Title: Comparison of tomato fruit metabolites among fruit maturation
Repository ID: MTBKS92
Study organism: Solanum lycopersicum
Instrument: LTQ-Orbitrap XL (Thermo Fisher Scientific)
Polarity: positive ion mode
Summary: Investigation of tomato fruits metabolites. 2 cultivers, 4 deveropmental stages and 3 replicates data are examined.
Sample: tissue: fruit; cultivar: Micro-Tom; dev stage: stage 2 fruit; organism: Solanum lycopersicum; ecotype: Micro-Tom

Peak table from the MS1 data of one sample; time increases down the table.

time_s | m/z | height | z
122 | 174.076 | 4.6e4 | -
124 | 298.150 | 2.9e5 | 1
124 | 184.060 | 1.8e5 | -
124 | 348.129 | 1.5e5 | 1
124 | 206.102 | 9.0e4 | -
124 | 379.160 | 4.2e4 | -
128 | 195.088 | 3.0e5 | -
128 | 223.118 | 1.0e5 | -
128 | 217.107 | 7.4e4 | -
128 | 181.086 | 4.7e4 | -
128 | 240.144 | 4.4e4 | -
130 | 198.650 | 5.0e4 | -
132 | 225.079 | 8.0e4 | -
132 | 251.034 | 6.2e4 | -
132 | 140.034 | 4.8e4 | -
132 | 327.250 | 4.3e4 | -
134 | 280.995 | 5.0e4 | -
137 | 314.144 | 1.2e5 | 1
137 | 130.526 | 6.4e4 | -
139 | 304.139 | 8.9e4 | -
139 | 245.006 | 8.0e4 | -
139 | 277.013 | 5.5e4 | -
141 | 168.102 | 1.7e5 | -
141 | 151.075 | 1.5e5 | -
141 | 327.245 | 4.0e4 | -
144 | 538.127 | 6.1e4 | -
146 | 189.039 | 2.2e5 | -
146 | 286.092 | 2.0e5 | 1
146 | 143.034 | 1.6e5 | -
146 | 161.044 | 1.6e5 | -
146 | 252.108 | 4.2e4 | -
146 | 411.071 | 4.0e4 | -
149 | 383.145 | 1.4e5 | 1
150 | 396.186 | 6.4e4 | -
150 | 160.078 | 4.9e4 | -
150 | 177.105 | 3.8e4 | -
154 | 555.255 | 5.0e4 | -
154 | 379.160 | 4.0e4 | -
154 | 366.202 | 3.9e4 | -
155 | 457.218 | 5.0e4 | -
157 | 190.107 | 1.0e5 | -
157 | 191.082 | 6.5e4 | -
157 | 353.197 | 4.1e4 | -
158 | 581.234 | 6.8e4 | 1
158 | 198.654 | 4.3e4 | -
161 | 185.165 | 1.9e5 | 2
161 | 482.187 | 1.3e5 | 1
161 | 369.322 | 8.4e4 | 1
161 | 166.081 | 5.1e4 | -
162 | 327.257 | 4.2e4 | -
165 | 149.060 | 4.9e4 | -
167 | 570.218 | 8.2e4 | -
168 | 186.173 | 3.9e4 | -
170 | 342.141 | 1.9e5 | 1
170 | 382.186 | 4.1e4 | -
171 | 198.654 | 4.3e4 | -
173 | 209.128 | 1.8e5 | 1
175 | 204.123 | 6.0e4 | -
175 | 327.231 | 3.9e4 | -
176 | 181.122 | 4.3e4 | -
178 | 199.097 | 1.0e5 | -
178 | 234.134 | 1.0e5 | -
178 | 265.023 | 5.6e4 | -
180 | 262.165 | 8.6e4 | -
180 | 320.134 | 7.8e4 | -
180 | 138.091 | 4.8e4 | -
180 | 141.055 | 4.7e4 | -
184 | 374.108 | 3.9e4 | -
184 | 578.118 | 3.8e4 | -
186 | 177.034 | 1.1e5 | -
188 | 187.097 | 6.5e4 | -
188 | 198.654 | 4.6e4 | -
192 | 235.185 | 4.7e4 | -
196 | 310.150 | 3.1e5 | 1
196 | 167.013 | 8.1e4 | -
196 | 390.139 | 7.8e4 | -
196 | 322.113 | 5.2e4 | -
198 | 158.003 | 2.4e5 | -
198 | 113.060 | 1.1e5 | -
198 | 131.070 | 6.1e4 | -
198 | 293.123 | 5.9e4 | -
198 | 355.102 | 4.1e4 | -
207 | 380.149 | 1.7e5 | 1
211 | 141.959 | 2.2e5 | -
219 | 125.986 | 1.3e5 | -
219 | 227.103 | 3.9e4 | -
221 | 134.987 | 6.2e4 | -
221 | 365.155 | 3.8e4 | -
225 | 122.126 | 8.0e4 | -
227 | 215.128 | 4.7e4 | -
229 | 359.104 | 1.6e5 | 1
231 | 391.284 | 1.6e5 | -
231 | 584.219 | 5.5e4 | 1
233 | 195.088 | 3.3e5 | -
237 | 220.118 | 1.8e5 | -
237 | 158.118 | 1.6e5 | 1
241 | 231.170 | 4.1e4 | -
243 | 155.003 | 6.4e4 | -
244 | 834.407 | 4.2e4 | -
248 | 122.096 | 1.8e5 | 1
248 | 105.070 | 8.2e4 | -
248 | 232.980 | 3.8e4 | -
250 | 198.657 | 4.4e4 | -
250 | 378.044 | 3.8e4 | -
254 | 280.049 | 6.7e4 | -
254 | 220.039 | 4.4e4 | -
262 | 242.085 | 8.1e4 | -
270 | 182.985 | 1.5e5 | -
274 | 318.191 | 5.5e4 | -
274 | 232.154 | 4.0e4 | -
274 | 309.144 | 3.8e4 | -
276 | 436.342 | 5.4e4 | -
277 | 327.254 | 4.9e4 | -
277 | 198.659 | 4.7e4 | -
279 | 332.207 | 3.8e4 | -
281 | 129.055 | 8.5e4 | -
281 | 155.107 | 7.9e4 | -
283 | 204.027 | 4.2e4 | -
285 | 291.107 | 9.0e4 | -
285 | 362.217 | 4.4e4 | -
287 | 113.132 | 5.6e4 | -
295 | 318.155 | 2.0e5 | 1
295 | 480.171 | 1.8e5 | 1
295 | 239.139 | 1.1e5 | 1
295 | 198.661 | 4.7e4 | -
305 | 452.176 | 1.7e5 | 1
305 | 191.091 | 4.1e4 | -
307 | 370.171 | 9.2e4 | 1
309 | 262.128 | 1.5e5 | 1
311 | 469.145 | 2.3e5 | 1
315 | 135.102 | 5.7e4 | -
317 | 614.229 | 4.4e4 | 1
317 | 427.229 | 4.3e4 | -
317 | 327.215 | 4.2e4 | -
322 | 421.134 | 3.8e4 | -
324 | 218.102 | 4.4e4 | -
324 | 235.175 | 3.9e4 | -
326 | 181.053 | 3.8e4 | -
330 | 360.132 | 2.0e5 | 1
330 | 332.134 | 1.6e5 | 1
330 | 343.106 | 4.6e4 | -
332 | 236.059 | 7.6e4 | -
336 | 158.081 | 1.5e5 | -
337 | 186.076 | 1.4e5 | -
337 | 312.130 | 9.8e4 | 1
337 | 313.169 | 6.8e4 | -
341 | 115.075 | 1.1e5 | -
343 | 133.086 | 1.8e5 | 1
343 | 295.139 | 1.3e5 | -
343 | 176.107 | 4.4e4 | -
346 | 198.664 | 4.4e4 | -
348 | 327.231 | 3.9e4 | -
350 | 384.115 | 6.5e4 | -
352 | 376.233 | 4.5e4 | -
356 | 370.171 | 2.2e5 | 1
356 | 288.180 | 6.0e4 | -
357 | 298.176 | 4.9e4 | -
359 | 466.192 | 1.2e5 | 1
359 | 165.167 | 6.9e4 | -
359 | 246.170 | 4.8e4 | -
361 | 124.015 | 6.2e4 | -
361 | 156.654 | 5.8e4 | -
361 | 217.107 | 5.5e4 | -
361 | 198.661 | 4.4e4 | -
361 | 266.186 | 4.0e4 | -
363 | 392.288 | 4.5e4 | -
368 | 327.221 | 4.1e4 | -
375 | 607.265 | 1.5e5 | -
375 | 205.093 | 6.0e4 | -
377 | 205.102 | 5.2e4 | -
377 | 235.185 | 4.1e4 | -
378 | 409.187 | 8.8e4 | 1
378 | 146.060 | 7.2e4 | -
380 | 180.102 | 4.7e4 | -
381 | 371.316 | 5.7e4 | -
383 | 696.235 | 1.3e5 | 1
383 | 185.165 | 6.1e4 | -
384 | 103.112 | 3.4e5 | -
384 | 517.155 | 9.6e4 | -
384 | 608.268 | 5.2e4 | -
386 | 416.213 | 7.6e4 | 1
386 | 198.662 | 3.9e4 | -
387 | 204.159 | 1.1e5 | -
394 | 207.149 | 2.9e5 | 1
398 | 267.170 | 1.2e5 | 1
400 | 346.132 | 1.6e5 | 1
400 | 148.141 | 1.5e5 | -
400 | 394.164 | 1.0e5 | 1
400 | 327.212 | 3.8e4 | -
401 | 329.327 | 2.9e5 | 1
401 | 207.102 | 1.0e5 | -
401 | 198.664 | 3.8e4 | -
403 | 363.092 | 3.0e5 | 1
403 | 326.145 | 3.0e5 | 1
403 | 293.150 | 2.6e5 | 1
403 | 218.102 | 3.8e4 | -
405 | 291.107 | 4.9e4 | -
409 | 198.666 | 4.6e4 | -
410 | 103.112 | 3.2e5 | -
410 | 252.171 | 6.4e4 | -
410 | 263.113 | 4.0e4 | -
414 | 525.145 | 9.4e4 | 1
416 | 243.123 | 1.9e5 | -
416 | 631.198 | 1.0e5 | 1
416 | 355.102 | 7.1e4 | -
416 | 406.179 | 6.7e4 | -
416 | 469.145 | 4.3e4 | -
417 | 506.187 | 6.2e4 | -
417 | 277.093 | 4.7e4 | -
419 | 248.186 | 1.6e5 | 1
419 | 235.175 | 3.9e4 | -
421 | 384.188 | 5.0e4 | -
423 | 189.091 | 6.9e4 | -
423 | 427.157 | 5.5e4 | -
425 | 429.134 | 4.5e4 | -
427 | 450.233 | 6.2e4 | 1
428 | 387.165 | 1.1e5 | -
428 | 459.095 | 8.7e4 | 1
428 | 458.087 | 5.6e4 | -
428 | 403.571 | 5.1e4 | 3
430 | 290.196 | 5.7e4 | -
432 | 265.155 | 9.7e4 | -
432 | 565.276 | 9.6e4 | 1
434 | 111.044 | 5.9e4 | -
435 | 318.155 | 1.7e5 | 1
437 | 480.207 | 6.5e4 | -
437 | 144.084 | 3.8e4 | -
439 | 424.218 | 6.7e4 | 1
439 | 209.117 | 3.8e4 | -
441 | 370.171 | 4.9e4 | -
443 | 340.160 | 1.8e5 | 1
443 | 161.110 | 4.9e4 | -
444 | 193.097 | 4.0e4 | -
447 | 578.292 | 4.4e4 | -
450 | 327.220 | 3.9e4 | -
451 | 481.204 | 5.1e4 | -
451 | 327.225 | 4.6e4 | -
453 | 304.139 | 6.0e4 | -
454 | 584.219 | 3.3e5 | 1
456 | 466.192 | 1.9e5 | 1
456 | 292.212 | 1.2e5 | 1
456 | 325.113 | 4.3e4 | -
458 | 488.170 | 4.9e4 | -
460 | 406.207 | 1.1e5 | 1
463 | 139.039 | 2.1e5 | 1
463 | 318.118 | 1.7e5 | 1
463 | 301.092 | 1.3e5 | 1
463 | 132.004 | 4.5e4 | -
465 | 198.669 | 4.0e4 | -
465 | 360.111 | 4.0e4 | -
466 | 386.202 | 3.8e4 | -
468 | 348.165 | 2.3e5 | 1
468 | 113.964 | 4.5e4 | -
471 | 343.102 | 5.5e4 | -
473 | 338.144 | 4.6e4 | -
475 | 469.145 | 2.3e5 | 1
475 | 419.155 | 4.8e4 | -
475 | 648.225 | 4.2e4 | -
476 | 230.175 | 8.3e4 | -
478 | 501.160 | 5.4e4 | -
480 | 396.186 | 1.0e5 | -
480 | 508.185 | 4.0e4 | -
482 | 534.182 | 6.7e4 | -
482 | 234.134 | 5.7e4 | -
482 | 198.671 | 4.2e4 | -
484 | 195.088 | 3.0e5 | -
484 | 344.134 | 1.1e5 | 1
484 | 217.155 | 1.0e5 | -
484 | 324.155 | 5.2e4 | -
486 | 406.171 | 1.8e5 | 1
486 | 211.096 | 1.1e5 | 1
486 | 171.102 | 8.1e4 | -
486 | 165.055 | 6.1e4 | -
486 | 373.149 | 4.0e4 | -
486 | 271.154 | 3.8e4 | -
488 | 141.091 | 9.4e4 | -
488 | 123.080 | 9.2e4 | -
488 | 295.129 | 4.0e4 | -
490 | 392.155 | 7.2e4 | -
493 | 323.160 | 3.2e5 | 1
493 | 318.155 | 5.7e4 | -
493 | 265.128 | 4.5e4 | -
495 | 169.086 | 1.7e5 | -
495 | 235.144 | 1.5e5 | 1
495 | 181.050 | 1.1e5 | -
495 | 396.014 | 4.6e4 | -
495 | 427.055 | 4.2e4 | -
497 | 292.212 | 1.3e5 | -
497 | 243.123 | 7.3e4 | 1
497 | 360.129 | 5.3e4 | -
498 | 428.213 | 1.1e5 | 1
498 | 331.139 | 4.2e4 | -
498 | 289.212 | 4.1e4 | -
500 | 314.280 | 8.8e4 | 1
500 | 430.255 | 4.3e4 | -
502 | 295.084 | 4.3e4 | -
502 | 198.671 | 4.2e4 | -
504 | 177.167 | 6.5e4 | 2
505 | 466.192 | 6.4e4 | -
507 | 384.150 | 5.9e4 | -
511 | 282.155 | 2.0e5 | 1
511 | 386.202 | 1.8e5 | 1
511 | 257.649 | 5.9e4 | 2
511 | 254.186 | 5.1e4 | -
513 | 176.160 | 2.9e5 | 2
513 | 366.212 | 1.9e5 | 1
513 | 224.128 | 8.3e4 | -
513 | 203.223 | 5.2e4 | -
513 | 159.133 | 3.9e4 | -
514 | 167.646 | 1.5e5 | 2
514 | 351.312 | 1.5e5 | 1
514 | 204.159 | 5.8e4 | -
516 | 343.102 | 2.8e5 | 1
516 | 503.146 | 1.1e5 | 1
516 | 370.171 | 1.0e5 | -
516 | 1119.726 | 8.8e4 | -
516 | 198.674 | 5.0e4 | -
518 | 325.092 | 2.8e5 | 1
518 | 285.097 | 8.4e4 | 1
518 | 469.132 | 4.0e4 | -
520 | 163.039 | 9.8e4 | -
520 | 199.096 | 5.3e4 | -
520 | 500.061 | 4.5e4 | -
520 | 577.799 | 4.5e4 | -
521 | 466.155 | 1.8e5 | 1
521 | 325.113 | 1.6e5 | -
521 | 424.218 | 1.5e5 | 1
521 | 245.138 | 6.9e4 | -
521 | 295.102 | 5.1e4 | -
523 | 227.091 | 6.1e4 | -
526 | 406.171 | 3.5e5 | 1
526 | 450.233 | 7.4e4 | -
526 | 189.091 | 5.5e4 | -
526 | 486.082 | 4.9e4 | 1
526 | 345.118 | 4.1e4 | -
528 | 271.118 | 1.5e5 | 1
528 | 1118.723 | 1.4e5 | -
528 | 854.365 | 9.1e4 | 1
528 | 882.360 | 5.3e4 | -
528 | 253.107 | 4.5e4 | -
530 | 433.170 | 4.9e4 | -
530 | 198.676 | 4.1e4 | -
530 | 459.095 | 3.8e4 | -
531 | 532.250 | 1.1e5 | 1
531 | 366.212 | 1.0e5 | -
531 | 422.166 | 4.4e4 | -
531 | 792.292 | 4.4e4 | 1
533 | 342.176 | 3.3e5 | 1
533 | 325.149 | 1.5e5 | 1
533 | 163.097 | 9.7e4 | -
533 | 309.154 | 4.0e4 | -
535 | 475.192 | 1.1e5 | 1
535 | 147.102 | 6.5e4 | -
535 | 129.091 | 5.0e4 | -
537 | 326.181 | 1.9e5 | 1
537 | 460.265 | 9.2e4 | 1
537 | 314.280 | 5.1e4 | -
537 | 179.070 | 4.5e4 | -
539 | 499.126 | 6.1e4 | -
539 | 490.265 | 5.3e4 | 1
539 | 467.189 | 4.5e4 | -
539 | 175.097 | 4.0e4 | -
541 | 499.202 | 1.4e5 | 1
541 | 516.229 | 8.4e4 | 1
541 | 247.133 | 7.1e4 | -
541 | 906.433 | 6.1e4 | 1
541 | 498.118 | 5.4e4 | -
541 | 281.159 | 5.0e4 | -
543 | 163.075 | 1.2e5 | 1
543 | 360.165 | 1.0e5 | 1
543 | 337.149 | 4.7e4 | -
544 | 195.088 | 2.6e5 | -
544 | 274.201 | 1.0e5 | 1
544 | 407.191 | 5.2e4 | -
546 | 446.112 | 9.8e4 | -
546 | 642.224 | 4.3e4 | -
548 | 336.137 | 5.0e4 | -
549 | 353.144 | 5.4e4 | -
551 | 370.171 | 1.9e5 | -
551 | 718.201 | 4.8e4 | 1
552 | 335.134 | 3.3e5 | -
552 | 436.181 | 4.3e4 | -
552 | 293.155 | 3.8e4 | -
554 | 298.212 | 1.6e5 | 1
554 | 372.165 | 5.3e4 | -
554 | 349.089 | 4.4e4 | -
554 | 198.678 | 4.1e4 | -
555 | 165.055 | 2.1e5 | 1
555 | 180.102 | 9.8e4 | -
555 | 619.250 | 8.5e4 | 1
555 | 309.097 | 7.0e4 | -
555 | 380.019 | 5.8e4 | -
555 | 381.026 | 4.5e4 | -
556 | 145.050 | 3.4e5 | -
556 | 147.044 | 1.7e5 | 1
556 | 244.118 | 3.9e4 | -
558 | 806.271 | 9.4e4 | 1
558 | 755.287 | 7.5e4 | 1
558 | 293.158 | 3.9e4 | -
559 | 293.142 | 4.3e4 | -
